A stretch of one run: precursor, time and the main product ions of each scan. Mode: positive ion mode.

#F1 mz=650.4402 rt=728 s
| peak_mz | intensity |
| :--- | :--- |
| 128.0155 | 31 |
| 158.9427 | 30 |
| 233.0704 | 31 |
| 236.9901 | 28 |
| 281.9032 | 36 |
| 333.9366 | 25 |
| 353.7980 | 30 |
| 368.3030 | 42 |
| 371.8223 | 29 |
| 396.2170 | 229 |
| 398.2238 | 28 |
| 420.2148 | 40 |
| 438.2251 | 105 |
| 525.2289 | 39 |
| 537.9304 | 30 |
| 588.4539 | 34 |
| 588.5016 | 39 |
| 611.4333 | 28 |
| 647.4336 | 47 |
| 647.7693 | 33 |
| 648.4202 | 89 |
| 650.4433 | 1000 |

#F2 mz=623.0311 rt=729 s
| peak_mz | intensity |
| :--- | :--- |
| 174.0428 | 59 |
| 267.9467 | 68 |
| 291.9467 | 88 |
| 311.9677 | 61 |
| 329.9561 | 74 |
| 331.9572 | 60 |
| 354.9339 | 68 |
| 373.9736 | 58 |
| 393.9755 | 115 |
| 413.9861 | 98 |
| 414.9934 | 65 |
| 415.9760 | 124 |
| 455.9852 | 233 |
| 475.9861 | 214 |
| 477.9875 | 250 |
| 540.0099 | 879 |
| 541.0010 | 135 |
| 558.0118 | 350 |
| 558.0500 | 89 |
| 619.3757 | 61 |
| 620.4198 | 62 |
| 623.0347 | 1000 |

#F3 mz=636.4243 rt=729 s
| peak_mz | intensity |
| :--- | :--- |
| 126.0198 | 56 |
| 172.9806 | 47 |
| 173.1573 | 41 |
| 233.0715 | 57 |
| 251.0256 | 57 |
| 259.2324 | 74 |
| 290.2507 | 44 |
| 306.2203 | 46 |
| 310.1276 | 42 |
| 352.2534 | 42 |
| 374.3078 | 49 |
| 379.1891 | 49 |
| 396.2176 | 75 |
| 416.0789 | 49 |
| 424.2057 | 73 |
| 438.2275 | 97 |
| 497.9517 | 44 |
| 542.4791 | 59 |
| 593.3883 | 49 |
| 634.3685 | 57 |
| 634.4122 | 139 |
| 636.4259 | 1000 |

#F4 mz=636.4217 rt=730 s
| peak_mz | intensity |
| :--- | :--- |
| 117.0917 | 57 |
| 149.1293 | 32 |
| 186.0222 | 45 |
| 212.0368 | 32 |
| 242.0511 | 40 |
| 265.2682 | 44 |
| 275.2354 | 38 |
| 299.8420 | 35 |
| 350.2321 | 33 |
| 353.8689 | 31 |
| 374.2213 | 58 |
| 396.2193 | 117 |
| 408.1758 | 39 |
| 422.2250 | 47 |
| 477.2277 | 35 |
| 508.9676 | 34 |
| 520.2601 | 43 |
| 538.9774 | 33 |
| 556.4357 | 40 |
| 562.9763 | 44 |
| 634.1514 | 33 |
| 636.4290 | 1000 |

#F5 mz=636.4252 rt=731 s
| peak_mz | intensity |
| :--- | :--- |
| 126.9442 | 52 |
| 136.9971 | 80 |
| 198.8615 | 43 |
| 216.0947 | 73 |
| 216.9217 | 65 |
| 226.9493 | 49 |
| 300.8103 | 55 |
| 301.8360 | 47 |
| 310.8259 | 44 |
| 342.7773 | 46 |
| 396.2097 | 166 |
| 420.2069 | 122 |
| 438.2253 | 77 |
| 439.2153 | 59 |
| 471.0001 | 52 |
| 496.9185 | 46 |
| 567.2059 | 54 |
| 583.4665 | 59 |
| 634.4100 | 188 |
| 634.5120 | 62 |
| 634.8926 | 71 |
| 636.4246 | 1000 |

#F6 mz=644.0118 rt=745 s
| peak_mz | intensity |
| :--- | :--- |
| 96.0934 | 122 |
| 98.9754 | 85 |
| 143.9973 | 94 |
| 242.8333 | 85 |
| 245.8699 | 90 |
| 256.2634 | 90 |
| 262.2552 | 453 |
| 263.2584 | 105 |
| 270.8229 | 94 |
| 280.2633 | 225 |
| 281.2776 | 86 |
| 409.9729 | 92 |
| 448.9690 | 94 |
| 472.6876 | 100 |
| 500.4799 | 521 |
| 501.4880 | 261 |
| 518.4897 | 285 |
| 519.4885 | 261 |
| 544.5256 | 110 |
| 618.0403 | 111 |
| 621.1572 | 146 |
| 644.0062 | 1000 |

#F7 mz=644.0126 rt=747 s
| peak_mz | intensity |
| :--- | :--- |
| 206.9318 | 69 |
| 208.8737 | 61 |
| 214.9161 | 65 |
| 224.9393 | 98 |
| 230.8959 | 128 |
| 262.2527 | 160 |
| 280.2599 | 128 |
| 329.3214 | 89 |
| 357.2326 | 66 |
| 377.7611 | 73 |
| 403.2448 | 84 |
| 436.1196 | 94 |
| 446.1914 | 69 |
| 500.4776 | 278 |
| 500.5206 | 85 |
| 518.1977 | 101 |
| 518.4969 | 152 |
| 519.4613 | 67 |
| 519.4907 | 80 |
| 558.4933 | 61 |
| 642.4916 | 85 |
| 644.0051 | 1000 |

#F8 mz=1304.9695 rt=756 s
| peak_mz | intensity |
| :--- | :--- |
| 264.8702 | 52 |
| 305.9055 | 54 |
| 347.0739 | 58 |
| 530.6902 | 53 |
| 622.0336 | 130 |
| 628.1860 | 51 |
| 675.7230 | 52 |
| 683.9710 | 90 |
| 685.9405 | 87 |
| 701.9543 | 1000 |
| 702.9683 | 193 |
| 703.9505 | 243 |
| 704.9567 | 98 |
| 705.9615 | 77 |
| 711.9628 | 214 |
| 713.9584 | 87 |
| 851.8963 | 104 |
| 894.0151 | 58 |
| 946.5031 | 51 |
| 956.8919 | 52 |
| 1112.8385 | 50 |
| 1304.9523 | 208 |

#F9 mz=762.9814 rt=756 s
| peak_mz | intensity |
| :--- | :--- |
| 223.9215 | 148 |
| 246.8369 | 152 |
| 289.9296 | 130 |
| 439.9843 | 129 |
| 455.9818 | 190 |
| 502.0055 | 163 |
| 520.0004 | 114 |
| 539.9982 | 245 |
| 602.0100 | 323 |
| 622.0432 | 129 |
| 657.9467 | 117 |
| 675.9505 | 175 |
| 677.8616 | 141 |
| 677.9748 | 1000 |
| 693.9839 | 269 |
| 694.0662 | 140 |
| 695.9638 | 633 |
| 716.9979 | 124 |
| 721.9566 | 641 |
| 722.9583 | 242 |
| 737.9916 | 125 |
| 739.9696 | 568 |

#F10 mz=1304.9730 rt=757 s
| peak_mz | intensity |
| :--- | :--- |
| 131.9772 | 58 |
| 246.8596 | 73 |
| 288.9217 | 53 |
| 303.8578 | 50 |
| 323.8975 | 48 |
| 432.7681 | 56 |
| 598.8473 | 71 |
| 682.9456 | 49 |
| 683.9399 | 213 |
| 684.9380 | 59 |
| 685.9691 | 75 |
| 701.9614 | 1000 |
| 702.9642 | 258 |
| 703.9580 | 320 |
| 711.9540 | 313 |
| 712.9564 | 84 |
| 713.9485 | 126 |
| 739.9773 | 71 |
| 815.6116 | 55 |
| 851.9560 | 49 |
| 900.0333 | 53 |
| 1304.9773 | 388 |

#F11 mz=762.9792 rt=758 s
| peak_mz | intensity |
| :--- | :--- |
| 140.0693 | 134 |
| 230.8849 | 156 |
| 246.8631 | 140 |
| 336.8097 | 132 |
| 477.9813 | 138 |
| 540.0116 | 153 |
| 564.0511 | 153 |
| 591.9497 | 138 |
| 602.0289 | 311 |
| 603.0165 | 139 |
| 675.9416 | 146 |
| 677.9651 | 1000 |
| 678.9791 | 238 |
| 695.9755 | 444 |
| 696.9752 | 131 |
| 701.9557 | 274 |
| 705.9684 | 163 |
| 719.9833 | 169 |
| 721.9574 | 832 |
| 722.0202 | 226 |
| 739.9531 | 421 |
| 740.9753 | 198 |

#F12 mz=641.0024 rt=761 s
| peak_mz | intensity |
| :--- | :--- |
| 162.9999 | 555 |
| 203.0369 | 566 |
| 282.8714 | 522 |
| 318.8956 | 357 |
| 326.1719 | 406 |
| 350.8741 | 330 |
| 419.7860 | 335 |
| 442.7747 | 308 |
| 475.3819 | 341 |
| 500.0138 | 406 |
| 556.0366 | 456 |
| 556.1124 | 313 |
| 575.8878 | 539 |
| 589.7753 | 385 |
| 592.7866 | 390 |
| 602.0128 | 1000 |
| 603.0250 | 390 |
| 614.6739 | 412 |
| 622.0384 | 368 |
| 623.0446 | 439 |
| 624.0005 | 527 |
| 631.0219 | 522 |

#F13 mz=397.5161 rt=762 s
| peak_mz | intensity |
| :--- | :--- |
| 108.9495 | 81 |
| 115.9594 | 1000 |
| 131.9741 | 90 |
| 133.9712 | 364 |
| 149.9897 | 81 |
| 272.0151 | 81 |
| 277.9695 | 111 |
| 286.9319 | 85 |
| 289.9407 | 98 |
| 295.9656 | 78 |
| 297.9626 | 75 |
| 305.9758 | 76 |
| 307.9739 | 80 |
| 307.9980 | 91 |
| 308.9802 | 199 |
| 316.9810 | 95 |
| 318.9794 | 101 |
| 337.9941 | 75 |
| 347.9891 | 111 |
| 352.8438 | 76 |
| 393.9461 | 87 |
| 393.9755 | 91 |

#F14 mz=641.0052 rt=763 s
| peak_mz | intensity |
| :--- | :--- |
| 133.9903 | 327 |
| 250.9480 | 305 |
| 270.0547 | 327 |
| 286.9924 | 283 |
| 309.9586 | 320 |
| 317.8241 | 191 |
| 420.8148 | 309 |
| 435.8469 | 268 |
| 452.6617 | 331 |
| 468.2506 | 206 |
| 490.2032 | 272 |
| 537.0216 | 184 |
| 540.0118 | 195 |
| 559.7841 | 232 |
| 560.8889 | 213 |
| 568.6580 | 353 |
| 572.7280 | 195 |
| 573.2665 | 195 |
| 578.7201 | 177 |
| 588.6307 | 268 |
| 602.0378 | 1000 |
| 608.8530 | 401 |

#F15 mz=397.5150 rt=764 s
| peak_mz | intensity |
| :--- | :--- |
| 115.9594 | 994 |
| 133.9696 | 1000 |
| 183.0319 | 134 |
| 203.0243 | 155 |
| 229.9280 | 192 |
| 246.9192 | 208 |
| 277.9635 | 144 |
| 286.9666 | 184 |
| 287.1565 | 142 |
| 309.1632 | 168 |
| 313.2152 | 146 |
| 316.9828 | 638 |
| 326.9912 | 189 |
| 328.9828 | 168 |
| 332.9324 | 168 |
| 332.9674 | 179 |
| 335.9891 | 131 |
| 336.9875 | 408 |
| 338.9816 | 264 |
| 341.1934 | 182 |
| 348.9901 | 258 |
| 373.9609 | 171 |

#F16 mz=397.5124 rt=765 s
| peak_mz | intensity |
| :--- | :--- |
| 115.9591 | 1000 |
| 116.9595 | 176 |
| 131.9763 | 166 |
| 133.9702 | 808 |
| 151.9789 | 189 |
| 220.8698 | 181 |
| 277.9651 | 336 |
| 297.9729 | 171 |
| 297.9919 | 218 |
| 298.9698 | 301 |
| 313.0035 | 174 |
| 316.8844 | 166 |
| 316.9856 | 291 |
| 317.9839 | 340 |
| 318.9819 | 475 |
| 327.9751 | 203 |
| 337.9959 | 281 |
| 339.0066 | 329 |
| 341.1778 | 174 |
| 346.9888 | 275 |
| 373.9698 | 262 |
| 393.9786 | 259 |

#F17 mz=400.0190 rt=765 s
| peak_mz | intensity |
| :--- | :--- |
| 113.9627 | 102 |
| 115.9593 | 1000 |
| 116.9660 | 70 |
| 117.9622 | 104 |
| 133.9708 | 208 |
| 151.9805 | 85 |
| 247.9325 | 87 |
| 256.9549 | 84 |
| 265.9608 | 74 |
| 269.9404 | 105 |
| 271.9301 | 76 |
| 289.9424 | 99 |
| 290.9296 | 112 |
| 298.9693 | 81 |
| 309.9725 | 63 |
| 311.9479 | 176 |
| 313.9390 | 96 |
| 329.9671 | 91 |
| 331.9575 | 97 |
| 373.9681 | 101 |
| 395.9706 | 134 |
| 397.9637 | 97 |

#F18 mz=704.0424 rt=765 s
| peak_mz | intensity |
| :--- | :--- |
| 296.8959 | 140 |
| 366.9129 | 98 |
| 420.9265 | 134 |
| 435.1888 | 84 |
| 455.9819 | 139 |
| 461.8635 | 83 |
| 475.8651 | 111 |
| 483.6674 | 83 |
| 495.8156 | 118 |
| 529.7141 | 103 |
| 543.4459 | 100 |
| 547.8287 | 81 |
| 554.6439 | 107 |
| 581.7395 | 95 |
| 583.6679 | 114 |
| 601.9915 | 139 |
| 622.0620 | 81 |
| 644.0154 | 1000 |
| 645.0099 | 123 |
| 675.9539 | 89 |
| 680.0060 | 83 |
| 685.9845 | 89 |

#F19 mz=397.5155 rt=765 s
| peak_mz | intensity |
| :--- | :--- |
| 113.9654 | 167 |
| 115.9604 | 1000 |
| 116.9590 | 122 |
| 133.9714 | 387 |
| 134.9772 | 161 |
| 277.9891 | 126 |
| 286.9818 | 129 |
| 292.9284 | 198 |
| 295.9787 | 147 |
| 307.9948 | 121 |
| 308.1549 | 130 |
| 308.9813 | 143 |
| 316.9869 | 184 |
| 317.9777 | 138 |
| 318.8111 | 124 |
| 328.9726 | 234 |
| 331.9527 | 148 |
| 337.9917 | 166 |
| 345.9799 | 126 |
| 356.9901 | 202 |
| 373.9785 | 127 |
| 395.9728 | 164 |

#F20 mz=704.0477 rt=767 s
| peak_mz | intensity |
| :--- | :--- |
| 230.8997 | 132 |
| 319.7974 | 78 |
| 448.2996 | 104 |
| 461.8390 | 96 |
| 511.9569 | 116 |
| 520.0148 | 89 |
| 527.2903 | 91 |
| 572.6743 | 118 |
| 595.7249 | 83 |
| 599.9756 | 100 |
| 601.9698 | 128 |
| 602.0124 | 65 |
| 616.6849 | 91 |
| 622.0372 | 65 |
| 633.0662 | 78 |
| 644.0100 | 1000 |
| 645.0134 | 161 |
| 646.0160 | 191 |
| 662.9947 | 91 |
| 665.9894 | 69 |
| 693.9457 | 73 |
| 696.9633 | 91 |

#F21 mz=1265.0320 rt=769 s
| peak_mz | intensity |
| :--- | :--- |
| 214.9197 | 126 |
| 325.8873 | 90 |
| 448.1954 | 51 |
| 568.8093 | 61 |
| 600.6190 | 108 |
| 609.6364 | 110 |
| 611.8998 | 62 |
| 621.9960 | 107 |
| 622.0427 | 118 |
| 643.9932 | 1000 |
| 645.0115 | 415 |
| 645.5426 | 61 |
| 681.6929 | 66 |
| 713.8674 | 43 |
| 790.4913 | 66 |
| 815.5444 | 72 |
| 863.1137 | 124 |
| 869.5193 | 64 |
| 1068.8306 | 65 |
| 1088.7919 | 74 |
| 1169.0472 | 68 |
| 1180.4838 | 84 |

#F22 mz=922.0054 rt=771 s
| peak_mz | intensity |
| :--- | :--- |
| 160.9688 | 146 |
| 180.9803 | 96 |
| 219.8768 | 136 |
| 248.8982 | 84 |
| 270.8601 | 83 |
| 280.8587 | 96 |
| 302.0799 | 87 |
| 328.1924 | 89 |
| 480.7900 | 112 |
| 505.3127 | 130 |
| 542.7940 | 84 |
| 623.0508 | 78 |
| 677.9780 | 72 |
| 685.9764 | 102 |
| 706.0076 | 124 |
| 712.9122 | 69 |
| 718.7590 | 111 |
| 723.9686 | 68 |
| 772.0052 | 91 |
| 789.9857 | 130 |
| 837.1367 | 74 |
| 922.0099 | 1000 |

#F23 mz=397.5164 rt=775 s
| peak_mz | intensity |
| :--- | :--- |
| 101.9885 | 506 |
| 113.9632 | 329 |
| 115.9546 | 1000 |
| 133.9678 | 992 |
| 151.9767 | 304 |
| 158.9014 | 312 |
| 194.9398 | 304 |
| 270.0378 | 519 |
| 270.9389 | 329 |
| 272.9112 | 316 |
| 287.9434 | 409 |
| 297.9712 | 371 |
| 307.9936 | 371 |
| 308.9763 | 481 |
| 311.9544 | 308 |
| 316.9782 | 460 |
| 319.8252 | 291 |
| 327.9504 | 354 |
| 331.9671 | 481 |
| 355.9465 | 384 |
| 373.9632 | 599 |
| 393.9606 | 502 |

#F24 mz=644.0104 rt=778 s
| peak_mz | intensity |
| :--- | :--- |
| 280.9776 | 122 |
| 288.9300 | 82 |
| 307.9981 | 99 |
| 384.8059 | 65 |
| 414.0190 | 77 |
| 455.3759 | 126 |
| 457.9516 | 160 |
| 479.1306 | 74 |
| 490.6611 | 89 |
| 509.7813 | 82 |
| 518.7274 | 63 |
| 519.0011 | 53 |
| 524.0046 | 69 |
| 535.7148 | 57 |
| 542.0292 | 66 |
| 560.8778 | 90 |
| 601.9672 | 67 |
| 602.0247 | 313 |
| 603.0434 | 80 |
| 604.0252 | 114 |
| 632.5222 | 99 |
| 644.0093 | 1000 |

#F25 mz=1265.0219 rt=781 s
| peak_mz | intensity |
| :--- | :--- |
| 397.9361 | 84 |
| 407.0226 | 93 |
| 443.7470 | 109 |
| 564.8248 | 92 |
| 590.8925 | 69 |
| 602.0331 | 84 |
| 622.0361 | 275 |
| 625.5403 | 95 |
| 644.0089 | 1000 |
| 644.9808 | 56 |
| 645.0267 | 371 |
| 660.6256 | 106 |
| 687.7639 | 71 |
| 885.7442 | 167 |
| 921.9384 | 55 |
| 944.2346 | 63 |
| 1021.6620 | 58 |
| 1022.4753 | 80 |
| 1074.2206 | 71 |
| 1088.5510 | 121 |
| 1104.4866 | 93 |
| 1175.5411 | 53 |

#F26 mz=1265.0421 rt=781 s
| peak_mz | intensity |
| :--- | :--- |
| 454.8554 | 124 |
| 639.4748 | 67 |
| 643.9065 | 52 |
| 644.0082 | 1000 |
| 645.0234 | 130 |
| 645.5838 | 81 |
| 645.9503 | 71 |
| 646.0159 | 124 |
| 805.9562 | 52 |
| 860.5537 | 43 |
| 864.6260 | 70 |
| 873.5926 | 118 |
| 1141.6112 | 42 |
| 1160.5426 | 116 |
| 1183.9033 | 62 |

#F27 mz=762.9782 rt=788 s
| peak_mz | intensity |
| :--- | :--- |
| 165.0921 | 144 |
| 316.9373 | 161 |
| 413.9826 | 137 |
| 457.9786 | 279 |
| 540.0043 | 118 |
| 564.0264 | 161 |
| 602.0115 | 252 |
| 618.9487 | 140 |
| 621.9612 | 156 |
| 622.0227 | 310 |
| 657.9628 | 130 |
| 677.0015 | 140 |
| 677.9708 | 1000 |
| 678.0599 | 135 |
| 678.2122 | 146 |
| 695.9708 | 682 |
| 713.9627 | 120 |
| 719.9573 | 120 |
| 721.9543 | 272 |
| 722.9514 | 341 |
| 723.9718 | 128 |
| 740.0007 | 135 |

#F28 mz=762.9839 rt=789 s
| peak_mz | intensity |
| :--- | :--- |
| 140.0697 | 135 |
| 290.9625 | 149 |
| 316.9464 | 169 |
| 373.8785 | 190 |
| 477.9906 | 258 |
| 518.0262 | 188 |
| 539.9868 | 264 |
| 564.0179 | 196 |
| 597.9442 | 147 |
| 602.0330 | 635 |
| 603.0247 | 208 |
| 622.0124 | 438 |
| 635.9252 | 252 |
| 677.9553 | 1000 |
| 679.9696 | 179 |
| 694.9548 | 155 |
| 695.8737 | 210 |
| 695.9679 | 276 |
| 695.9974 | 286 |
| 721.9396 | 639 |
| 722.9438 | 268 |
| 739.9676 | 447 |

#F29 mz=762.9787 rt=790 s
| peak_mz | intensity |
| :--- | :--- |
| 140.0661 | 127 |
| 287.9547 | 154 |
| 360.0171 | 103 |
| 393.9742 | 111 |
| 455.9987 | 279 |
| 502.0078 | 172 |
| 602.0198 | 379 |
| 603.0220 | 181 |
| 622.0186 | 129 |
| 675.9227 | 101 |
| 675.9722 | 157 |
| 677.9633 | 1000 |
| 678.9652 | 253 |
| 679.9850 | 185 |
| 693.9658 | 135 |
| 695.9721 | 390 |
| 696.0723 | 127 |
| 719.9565 | 194 |
| 721.9497 | 818 |
| 722.9730 | 105 |
| 739.9628 | 248 |
| 741.9643 | 101 |

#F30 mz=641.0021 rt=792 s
| peak_mz | intensity |
| :--- | :--- |
| 193.0253 | 198 |
| 290.9267 | 195 |
| 350.9261 | 125 |
| 361.9212 | 120 |
| 529.3916 | 125 |
| 538.0060 | 125 |
| 539.7210 | 80 |
| 542.0154 | 193 |
| 601.9822 | 146 |
| 602.0269 | 1000 |
| 603.0249 | 153 |
| 637.9683 | 259 |

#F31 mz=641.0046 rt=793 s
| peak_mz | intensity |
| :--- | :--- |
| 134.9664 | 217 |
| 243.9688 | 310 |
| 300.8591 | 158 |
| 343.6852 | 104 |
| 359.8781 | 115 |
| 376.7580 | 99 |
| 426.7569 | 110 |
| 489.6930 | 128 |
| 499.9970 | 96 |
| 519.9872 | 222 |
| 540.0529 | 241 |
| 551.2966 | 120 |
| 558.0206 | 222 |
| 559.0232 | 184 |
| 560.9264 | 152 |
| 561.0793 | 142 |
| 582.0147 | 155 |
| 602.0209 | 1000 |
| 603.0089 | 243 |
| 620.9978 | 222 |
| 623.6472 | 171 |
| 633.8639 | 179 |

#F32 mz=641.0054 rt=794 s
| peak_mz | intensity |
| :--- | :--- |
| 105.0367 | 496 |
| 246.9781 | 209 |
| 344.8988 | 286 |
| 351.8790 | 222 |
| 392.3637 | 342 |
| 556.0361 | 214 |
| 562.0270 | 308 |
| 602.0222 | 1000 |
| 603.0650 | 192 |
| 611.2458 | 385 |
| 637.9357 | 239 |
| 640.9974 | 769 |

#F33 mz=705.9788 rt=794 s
| peak_mz | intensity |
| :--- | :--- |
| 187.0246 | 102 |
| 297.9802 | 236 |
| 302.8632 | 96 |
| 448.3617 | 112 |
| 469.8547 | 104 |
| 472.7275 | 109 |
| 512.8349 | 69 |
| 539.9861 | 124 |
| 582.0056 | 64 |
| 598.9368 | 114 |
| 602.0262 | 209 |
| 606.6305 | 77 |
| 608.2845 | 44 |
| 610.7633 | 92 |
| 613.1541 | 43 |
| 622.0498 | 117 |
| 643.9536 | 63 |
| 644.0063 | 1000 |
| 645.0203 | 214 |
| 705.9786 | 479 |

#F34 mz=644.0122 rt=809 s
| peak_mz | intensity |
| :--- | :--- |
| 371.9847 | 78 |
| 376.9714 | 54 |
| 409.8313 | 56 |
| 415.9682 | 58 |
| 458.6782 | 72 |
| 470.1432 | 47 |
| 477.9984 | 92 |
| 484.8555 | 45 |
| 492.1566 | 75 |
| 518.0288 | 44 |
| 542.9990 | 56 |
| 563.0226 | 67 |
| 581.9299 | 77 |
| 582.0258 | 59 |
| 602.0305 | 359 |
| 603.0292 | 57 |
| 638.0178 | 70 |
| 641.9819 | 73 |
| 644.0197 | 1000 |

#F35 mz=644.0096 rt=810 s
| peak_mz | intensity |
| :--- | :--- |
| 192.9976 | 93 |
| 310.9776 | 52 |
| 353.1190 | 90 |
| 416.8176 | 41 |
| 435.8208 | 73 |
| 456.9919 | 47 |
| 472.8216 | 55 |
| 475.9818 | 48 |
| 500.8573 | 40 |
| 517.9951 | 41 |
| 544.1240 | 49 |
| 550.7062 | 85 |
| 582.0740 | 88 |
| 597.9603 | 65 |
| 602.0307 | 205 |
| 620.0312 | 80 |
| 635.4050 | 45 |
| 637.9749 | 36 |
| 644.0089 | 1000 |

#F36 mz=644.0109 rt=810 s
| peak_mz | intensity |
| :--- | :--- |
| 352.0200 | 102 |
| 405.0883 | 68 |
| 457.9875 | 88 |
| 495.8126 | 130 |
| 518.0129 | 199 |
| 518.0518 | 102 |
| 518.7957 | 122 |
| 521.9755 | 102 |
| 530.7924 | 82 |
| 542.0209 | 74 |
| 562.0270 | 89 |
| 582.0132 | 107 |
| 593.9564 | 133 |
| 602.0209 | 301 |
| 603.0117 | 91 |
| 604.0289 | 148 |
| 622.0158 | 136 |
| 624.9449 | 85 |
| 639.9862 | 102 |
| 641.5400 | 120 |
| 644.0078 | 1000 |

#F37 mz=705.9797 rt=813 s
| peak_mz | intensity |
| :--- | :--- |
| 186.0436 | 67 |
| 298.9152 | 114 |
| 454.9767 | 76 |
| 480.7511 | 88 |
| 489.8033 | 76 |
| 519.3027 | 75 |
| 563.0017 | 111 |
| 584.6034 | 128 |
| 585.8327 | 76 |
| 602.0294 | 188 |
| 602.9670 | 50 |
| 603.0336 | 180 |
| 604.0397 | 113 |
| 618.0060 | 119 |
| 622.0227 | 142 |
| 640.9666 | 91 |
| 644.0103 | 1000 |
| 644.9960 | 108 |
| 646.1873 | 102 |
| 685.9746 | 58 |
| 686.9990 | 87 |
| 703.9896 | 64 |

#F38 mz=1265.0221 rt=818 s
| peak_mz | intensity |
| :--- | :--- |
| 107.9633 | 125 |
| 449.2816 | 66 |
| 454.7689 | 123 |
| 510.7730 | 88 |
| 589.8368 | 114 |
| 596.9736 | 76 |
| 618.7291 | 129 |
| 622.0454 | 83 |
| 644.0076 | 1000 |
| 645.0276 | 374 |
| 646.2160 | 57 |
| 787.3350 | 109 |
| 816.3906 | 96 |
| 847.1036 | 186 |
| 853.2484 | 247 |
| 901.6732 | 48 |
| 1029.5214 | 156 |
| 1078.9067 | 70 |
| 1137.4233 | 94 |
| 1172.5801 | 179 |

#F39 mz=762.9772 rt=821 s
| peak_mz | intensity |
| :--- | :--- |
| 140.0666 | 178 |
| 328.8381 | 149 |
| 329.9560 | 172 |
| 332.9324 | 168 |
| 457.9940 | 145 |
| 478.0033 | 147 |
| 526.9492 | 147 |
| 540.0012 | 289 |
| 602.0185 | 505 |
| 622.0379 | 350 |
| 630.9393 | 134 |
| 644.0062 | 141 |
| 652.8543 | 141 |
| 673.9395 | 132 |
| 677.9628 | 1000 |
| 678.9527 | 161 |
| 695.9781 | 589 |
| 701.9637 | 216 |
| 702.7288 | 147 |
| 721.9579 | 476 |
| 722.9446 | 285 |
| 739.9716 | 159 |

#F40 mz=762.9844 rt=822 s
| peak_mz | intensity |
| :--- | :--- |
| 128.9575 | 124 |
| 140.0699 | 143 |
| 331.9492 | 136 |
| 416.9741 | 146 |
| 466.2928 | 115 |
| 524.9286 | 110 |
| 535.0026 | 110 |
| 539.9988 | 134 |
| 544.0244 | 133 |
| 602.0042 | 176 |
| 602.0396 | 449 |
| 622.0143 | 119 |
| 622.0667 | 141 |
| 623.0302 | 143 |
| 646.0272 | 129 |
| 677.9755 | 1000 |
| 695.9585 | 169 |
| 705.9872 | 143 |
| 717.0079 | 112 |
| 721.9439 | 191 |
| 739.9265 | 131 |
| 739.9830 | 136 |

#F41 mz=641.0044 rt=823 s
| peak_mz | intensity |
| :--- | :--- |
| 228.8988 | 209 |
| 300.9799 | 332 |
| 311.9564 | 205 |
| 367.9224 | 327 |
| 384.0508 | 255 |
| 385.0344 | 245 |
| 406.8751 | 232 |
| 470.7748 | 414 |
| 491.6587 | 245 |
| 548.6289 | 273 |
| 562.0175 | 245 |
| 573.9604 | 250 |
| 581.9989 | 218 |
| 602.0298 | 1000 |
| 603.0530 | 396 |
| 604.0425 | 382 |
| 619.9265 | 209 |
| 641.0118 | 345 |

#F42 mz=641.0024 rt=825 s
| peak_mz | intensity |
| :--- | :--- |
| 297.0027 | 171 |
| 297.9997 | 227 |
| 312.8465 | 198 |
| 403.9088 | 125 |
| 455.9989 | 156 |
| 472.1540 | 154 |
| 477.8042 | 78 |
| 478.9651 | 154 |
| 484.6870 | 269 |
| 495.7568 | 196 |
| 505.8071 | 174 |
| 506.8137 | 122 |
| 526.8228 | 174 |
| 538.0053 | 169 |
| 540.0096 | 125 |
| 540.7025 | 122 |
| 582.0524 | 200 |
| 602.0222 | 1000 |
| 603.0665 | 186 |
| 604.0546 | 196 |
| 617.9576 | 183 |
| 641.0073 | 252 |

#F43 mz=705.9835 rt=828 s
| peak_mz | intensity |
| :--- | :--- |
| 155.9622 | 96 |
| 378.9557 | 144 |
| 411.9073 | 113 |
| 429.7948 | 115 |
| 456.9481 | 127 |
| 519.9954 | 117 |
| 539.9855 | 119 |
| 540.9785 | 138 |
| 574.6460 | 88 |
| 575.7837 | 136 |
| 576.9578 | 115 |
| 582.0172 | 261 |
| 602.0208 | 1000 |
| 622.0048 | 154 |
| 622.0552 | 185 |
| 643.9983 | 786 |
| 644.0728 | 142 |
| 644.2783 | 84 |
| 644.7029 | 96 |
| 645.0190 | 189 |
| 645.9970 | 133 |
| 685.9686 | 99 |

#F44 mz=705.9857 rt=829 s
| peak_mz | intensity |
| :--- | :--- |
| 184.9660 | 152 |
| 353.9605 | 122 |
| 354.9702 | 57 |
| 362.7328 | 75 |
| 447.6685 | 45 |
| 518.0194 | 96 |
| 543.9307 | 78 |
| 578.7367 | 96 |
| 582.0123 | 117 |
| 602.0201 | 441 |
| 602.1612 | 86 |
| 603.0172 | 105 |
| 622.0317 | 199 |
| 633.0236 | 104 |
| 637.9477 | 117 |
| 638.9723 | 73 |
| 644.0102 | 1000 |
| 644.9986 | 164 |
| 645.9988 | 60 |
| 657.9935 | 131 |
| 685.9634 | 167 |
| 703.9694 | 143 |

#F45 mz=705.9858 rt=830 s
| peak_mz | intensity |
| :--- | :--- |
| 102.9710 | 146 |
| 331.2283 | 137 |
| 353.8324 | 185 |
| 381.9797 | 116 |
| 438.7565 | 156 |
| 472.8619 | 139 |
| 556.6935 | 89 |
| 582.0237 | 191 |
| 589.9517 | 89 |
| 601.9116 | 81 |
| 601.9713 | 108 |
| 602.0259 | 838 |
| 611.0018 | 214 |
| 617.9795 | 145 |
| 622.0446 | 247 |
| 644.0070 | 1000 |
| 645.0195 | 214 |
| 659.9857 | 77 |
| 677.9861 | 133 |
| 685.9800 | 64 |
| 690.0302 | 154 |
| 705.9785 | 711 |

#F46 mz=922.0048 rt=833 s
| peak_mz | intensity |
| :--- | :--- |
| 288.9352 | 82 |
| 321.9297 | 94 |
| 379.1749 | 78 |
| 379.9083 | 85 |
| 482.8672 | 118 |
| 535.7875 | 85 |
| 540.0073 | 77 |
| 546.8306 | 106 |
| 622.0269 | 103 |
| 695.9423 | 111 |
| 709.2770 | 129 |
| 711.9231 | 120 |
| 713.9218 | 75 |
| 729.9194 | 62 |
| 762.1624 | 51 |
| 770.7608 | 85 |
| 789.9954 | 141 |
| 831.8588 | 131 |
| 844.9768 | 97 |
| 851.8857 | 75 |
| 897.9625 | 95 |
| 922.0144 | 1000 |

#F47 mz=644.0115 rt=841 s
| peak_mz | intensity |
| :--- | :--- |
| 207.0665 | 120 |
| 247.8244 | 152 |
| 339.2009 | 97 |
| 351.9514 | 98 |
| 357.2402 | 72 |
| 393.9693 | 172 |
| 395.9750 | 129 |
| 419.9752 | 68 |
| 425.8302 | 71 |
| 453.9881 | 95 |
| 501.9970 | 77 |
| 531.9349 | 69 |
| 566.0642 | 110 |
| 582.0159 | 135 |
| 602.0235 | 730 |
| 602.1681 | 68 |
| 602.3569 | 115 |
| 603.0198 | 153 |
| 618.1239 | 100 |
| 620.0302 | 103 |
| 641.0006 | 193 |
| 644.0055 | 1000 |

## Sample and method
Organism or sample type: Oculina patagonica
Acquired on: maXis
Study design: Oculina patagonica corals and the pathogens Vibrio mediterranei and Vibrio coralliilyticus were studied alone and together, in petri-dish cultures and in coral experiments at 20 and 28 °C. Corals were uninfected, infected, or exposed to vibrios enclosed in dialysis membranes. The aim was to see how Vibrio competition changes coral metabolomes.
Sample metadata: method: C18 reversed phase, ESI positive, maXis Q-TOF; material: coral tissue; setting: 20 °C; treatment: infected with both Vibrio species
Study: Metabolomes from O. patagonica - V. mediterranei - V. coralliilyticus co-cultures
